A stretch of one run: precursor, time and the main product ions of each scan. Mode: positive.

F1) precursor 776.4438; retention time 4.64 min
245.119:100 583.337:35 725.435:21 230.119:20 296.204:19 331.169:15 246.122:13 455.278:12 584.343:12 707.428:12 626.367:11 342.187:11 726.438:9 197.133:9 395.273:8 472.304:8 355.170:7 397.252:7

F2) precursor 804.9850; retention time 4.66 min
159.095:100 315.151:67 412.253:56 739.431:53 690.399:52 710.413:48 689.897:47 739.939:42 298.126:41 355.708:37 625.871:36 414.223:34 468.796:32 532.826:32 533.328:27 341.226:27 626.373:26 690.899:25

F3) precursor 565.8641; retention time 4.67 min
251.156:100 364.243:86 216.103:55 211.148:47 217.087:45 183.152:30 234.116:29 166.065:25 324.238:23 376.207:21 242.155:19 223.161:18 86.100:18 336.221:18 421.293:18 365.244:17 252.157:15 461.300:12

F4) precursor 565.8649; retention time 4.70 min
251.157:100 364.243:79 216.102:44 211.149:44 183.153:38 217.087:28 376.209:26 223.161:23 234.118:21 336.222:18 365.247:18 421.292:18 324.236:18 86.099:17 166.065:16 252.159:13 242.156:12 101.074:12

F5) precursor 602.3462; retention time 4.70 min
120.083:100 371.198:65 403.185:60 406.717:45 245.191:37 293.169:31 86.100:30 585.333:27 371.701:26 101.073:24 407.219:24 307.168:18 233.170:17 404.189:13 272.142:13 132.104:11 121.086:10 219.118:10

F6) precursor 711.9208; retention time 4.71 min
698.403:100 583.337:72 230.120:56 455.278:44 342.188:42 296.203:40 699.404:38 331.168:38 226.124:36 227.110:35 116.074:28 496.322:26 707.428:26 626.369:25 197.135:24 169.139:22 242.157:22 101.075:21

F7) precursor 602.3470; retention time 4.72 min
120.083:100 403.186:50 371.199:50 406.717:31 245.192:31 293.169:28 585.335:27 101.073:22 86.099:21 371.700:18 407.219:14 307.167:14 121.087:11 272.141:11 233.169:11 586.337:10 375.192:9 404.192:8

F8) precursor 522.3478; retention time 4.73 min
251.157:100 147.079:85 364.243:73 130.053:53 211.149:41 260.166:28 183.153:27 376.207:25 166.065:24 223.160:23 234.130:21 365.247:20 324.234:15 252.159:14 421.291:13 110.073:12 308.205:11 461.298:11

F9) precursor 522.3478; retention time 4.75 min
251.156:100 364.243:71 147.080:69 130.053:56 211.149:44 183.154:36 376.208:27 260.167:22 223.160:20 166.065:20 234.129:19 365.247:16 252.159:15 86.099:15 324.236:13 308.203:11 110.074:10 421.290:10

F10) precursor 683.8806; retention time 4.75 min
406.719:100 371.200:98 120.084:96 295.173:55 86.099:47 613.330:43 182.084:41 407.219:38 371.701:37 480.255:33 293.170:24 403.189:24 136.079:23 480.756:21 536.798:19 307.167:18 372.201:17 407.719:17

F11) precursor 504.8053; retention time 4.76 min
136.079:100 339.212:60 183.153:40 249.167:37 211.148:33 86.100:17 502.278:16 340.212:16 292.137:12 264.143:11 72.084:11 277.163:10 184.155:9 101.073:7 137.083:7 242.153:7 250.168:7 132.103:6

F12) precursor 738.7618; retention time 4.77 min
326.215:100 229.160:54 340.173:21 327.218:21 185.170:19 136.078:19 245.134:14 213.166:13 261.131:12 453.252:12 217.140:12 736.347:10 230.165:9 211.149:7 86.099:7 376.229:7 736.850:6 226.127:6

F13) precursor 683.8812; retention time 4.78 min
120.084:100 371.198:99 406.718:87 86.099:73 295.172:58 613.329:57 185.169:46 182.086:41 403.186:40 407.219:39 231.175:38 293.171:35 510.817:34 371.699:32 480.253:32 199.186:27 307.168:27 183.154:26

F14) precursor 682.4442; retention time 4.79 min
185.169:100 231.177:95 510.815:91 86.099:89 120.084:66 371.197:61 511.316:60 567.359:59 211.149:52 213.164:50 183.154:50 406.717:44 404.738:40 613.330:36 462.287:36 567.861:36 461.282:35 441.319:31

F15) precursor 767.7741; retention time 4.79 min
326.215:100 229.160:46 201.128:31 300.198:27 327.219:24 340.169:14 226.126:10 173.131:10 217.135:9 230.167:7 245.135:6 202.131:6 365.112:5 136.081:5 263.148:5 195.115:5 453.259:4 301.199:4

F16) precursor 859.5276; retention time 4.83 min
859.528:100 258.115:85 230.119:60 169.138:59 730.973:48 197.133:43 731.474:42 231.177:40 441.320:38 851.025:37 437.215:36 850.523:36 615.889:31 240.104:30 310.219:25 454.242:24 409.220:24 731.975:23

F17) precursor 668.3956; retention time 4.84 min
245.119:100 622.046:16 246.123:12 383.288:5 70.069:5 217.139:4 227.109:4 325.221:3 392.191:3 623.052:3 366.261:3 199.186:3 474.703:3 472.800:3 247.131:2 120.084:2 393.174:2 649.445:2

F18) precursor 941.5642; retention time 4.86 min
941.564:100 292.137:56 421.184:47 136.079:26 441.320:20 181.102:17 730.398:16 730.974:16 825.977:15 826.479:14 731.475:13 882.522:12 883.023:12 231.176:11 617.311:11 422.186:10 197.133:9 293.140:9

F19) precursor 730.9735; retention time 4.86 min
169.138:100 197.134:78 730.974:57 615.888:40 559.345:35 616.392:27 510.819:26 231.176:24 559.847:23 310.221:22 511.320:19 672.435:19 211.150:18 183.154:17 672.935:16 616.891:13 70.069:13 198.136:12

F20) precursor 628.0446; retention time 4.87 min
136.079:100 292.137:82 181.102:54 231.176:40 421.182:40 86.100:33 169.138:27 197.133:22 275.109:19 183.154:15 258.115:14 70.069:13 293.141:13 118.089:12 422.186:11 264.142:11 617.312:10 211.150:10

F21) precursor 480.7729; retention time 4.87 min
136.079:100 181.102:28 292.137:26 169.140:14 457.745:10 147.048:9 137.082:9 421.181:9 119.053:7 86.100:6 70.068:6 458.250:6 338.144:5 227.111:5 471.742:5 264.143:5 155.087:5 355.175:5

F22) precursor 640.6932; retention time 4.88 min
136.080:100 181.102:31 292.138:23 137.083:12 275.110:9 147.047:8 293.141:5 169.136:5 197.135:5 86.100:4 264.144:4 202.090:4 421.183:3 595.344:3 258.085:3 258.111:3 640.702:3 119.050:3

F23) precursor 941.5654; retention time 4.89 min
941.565:100 292.137:72 421.184:60 136.079:38 441.320:25 181.102:23 730.975:19 730.399:18 825.979:17 731.477:16 826.480:16 883.024:14 231.177:14 422.187:14 882.522:14 617.312:13 615.890:13 197.134:12

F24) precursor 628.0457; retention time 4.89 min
136.079:100 292.137:85 181.102:61 231.176:42 421.184:40 169.139:32 86.100:32 197.134:21 275.110:19 293.141:16 258.116:15 183.154:13 137.083:12 422.187:11 264.141:11 70.069:11 510.818:10 118.089:10

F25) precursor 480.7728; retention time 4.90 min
136.079:100 181.101:31 292.139:24 169.138:16 147.049:11 421.182:10 293.141:9 458.248:9 119.053:9 457.742:8 227.111:7 86.100:7 358.204:7 70.069:7 212.110:6 137.081:6 471.262:6 424.213:5

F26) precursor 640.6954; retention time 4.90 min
136.080:100 181.102:35 292.139:12 169.136:8 147.045:7 275.110:7 251.158:7 621.369:6 137.085:6 264.139:6 230.120:5 197.135:5 202.092:5 183.157:5 86.100:5 119.052:5 595.349:4 421.194:4

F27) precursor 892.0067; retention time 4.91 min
725.441:100 475.236:93 583.341:85 227.109:72 296.205:46 326.180:44 230.119:44 707.430:42 726.443:41 331.170:40 626.369:39 395.276:32 584.344:30 476.239:25 455.278:24 197.134:21 199.113:21 249.133:19

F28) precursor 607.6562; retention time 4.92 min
230.119:100 119.084:79 197.133:49 169.138:47 195.081:35 331.172:30 296.205:25 548.262:25 202.123:22 554.258:21 231.123:19 150.063:19 74.062:17 140.074:16 548.761:16 213.092:13 155.085:13 494.278:13

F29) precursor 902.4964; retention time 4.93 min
230.120:100 725.443:88 475.235:85 331.171:72 296.205:60 227.110:58 707.432:43 583.339:42 395.274:35 902.499:32 726.449:31 326.179:31 496.326:26 626.371:25 476.241:23 584.335:23 397.260:22 455.280:22

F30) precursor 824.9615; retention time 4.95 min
341.191:100 251.157:48 244.135:46 364.244:38 342.194:17 120.084:13 234.130:13 147.079:10 223.162:9 365.245:8 252.158:7 296.168:7 395.242:6 245.135:5 166.066:5 183.154:5 367.244:5 211.150:5

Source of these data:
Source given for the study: food metagenome
MS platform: maXis
Preparation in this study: Standard ethanol extraction of food; C18 reversed-phase UHPLC, Bruker maXis Impact, positive polarity LC-MS/MS.
Sample: method: C18 RP-UHPLC, maXis Impact, positive LC-MS/MS; material: Cucumber_cooked_fat_added_in_cooking; extract: ethanol
Dataset: GFOP - Food - Plate13 complex
